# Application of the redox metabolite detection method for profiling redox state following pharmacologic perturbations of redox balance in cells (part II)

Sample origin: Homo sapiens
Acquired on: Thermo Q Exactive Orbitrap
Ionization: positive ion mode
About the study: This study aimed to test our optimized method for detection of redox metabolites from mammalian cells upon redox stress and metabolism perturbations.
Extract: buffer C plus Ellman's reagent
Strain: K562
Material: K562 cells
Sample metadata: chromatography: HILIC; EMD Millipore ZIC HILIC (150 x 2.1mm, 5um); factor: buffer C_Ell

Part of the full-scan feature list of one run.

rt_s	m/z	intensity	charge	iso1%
855	175.372	1.6e5	-	-
855	73.063	1.5e5	-	-
855	339.344	1.3e5	-	-
855	180.074	1.2e5	-	-
855	391.283	9.4e4	-	-
857	621.442	2.5e5	-	-
857	387.176	2.3e5	-	-
857	238.114	1.8e5	-	-
857	817.410	1.7e5	-	-
857	371.199	1.6e5	-	-
857	175.144	1.6e5	-	-
857	174.868	1.3e5	-	-
857	183.078	1.2e5	-	-
857	184.123	1.0e5	-	-
857	394.197	9.1e4	-	-
857	547.299	8.7e4	-	-
857	421.334	7.8e4	-	-
859	643.299	2.4e5	-	-
859	228.232	1.8e5	-	-
859	235.097	1.8e5	-	-
859	234.185	1.4e5	-	-
859	188.176	1.1e5	-	-
859	172.152	8.1e4	-	-
859	138.102	8.0e4	-	-
861	254.092	2.3e5	-	-
861	491.171	2.1e5	-	-
861	779.789	1.8e5	-	-
861	665.280	1.6e5	-	-
861	828.086	1.6e5	-	-
861	213.065	1.4e5	-	-
861	313.143	1.4e5	-	-
861	409.158	1.2e5	-	-
861	523.997	1.2e5	-	-
861	231.076	1.1e5	-	-
861	393.181	8.1e4	-	-
861	408.188	6.5e4	-	-
861	125.090	6.4e4	-	-
861	172.169	6.3e4	-	-
861	428.035	6.1e4	-	-
863	219.082	9.0e5	-	-
863	621.568	2.8e5	-	-
863	295.077	2.6e5	-	-
863	415.175	1.8e5	-	-
863	621.191	1.7e5	-	-
863	462.146	1.2e5	-	-
863	171.138	1.2e5	-	-
863	710.362	1.1e5	-	-
863	235.047	9.6e4	-	-
863	203.183	9.3e4	-	-
863	513.153	9.2e4	-	-
863	114.055	7.8e4	-	-
863	538.162	7.0e4	-	-
863	237.080	6.9e4	-	-
863	120.055	6.7e4	-	-
863	235.056	6.6e4	-	-
863	311.042	5.8e4	-	-
863	139.050	5.7e4	-	-
863	90.091	5.7e4	-	-
866	714.976	1.4e5	-	-
866	172.116	1.3e5	-	-
866	328.011	1.1e5	-	-
866	219.174	1.1e5	-	-
866	239.148	1.0e5	-	-
866	317.047	6.8e4	-	-
866	177.091	5.6e4	-	-
866	365.206	5.2e4	-	-
868	241.064	1.2e5	-	-
868	253.058	7.2e4	-	-
868	198.097	6.6e4	-	-
868	251.185	6.1e4	-	-
870	317.059	2.9e5	-	-
870	339.041	1.1e5	-	-
870	259.075	9.6e4	-	-
870	341.002	7.4e4	-	-
870	325.046	6.7e4	-	-
870	174.127	5.9e4	-	-
872	714.475	1.5e5	-	-
872	621.317	1.4e5	-	-
872	240.142	1.2e5	-	-
872	714.892	1.1e5	-	-
872	208.169	1.1e5	-	-
872	266.966	1.0e5	-	-
872	383.217	4.9e4	-	-
874	97.991	1.3e5	-	-
874	252.163	1.3e5	-	-
874	175.132	1.1e5	-	-
877	340.267	1.7e5	-	-
877	139.123	6.9e4	-	-
877	400.243	6.6e4	-	-
877	238.180	6.1e4	-	-
877	290.268	4.7e4	-	-
877	120.102	4.7e4	-	-
879	237.196	1.0e5	-	-
879	779.608	7.2e4	-	-
879	139.050	6.9e4	-	-
879	146.171	6.1e4	-	-
879	212.105	5.9e4	-	-
881	383.399	1.2e5	-	-
881	362.984	9.6e4	-	-
881	313.175	8.3e4	-	-
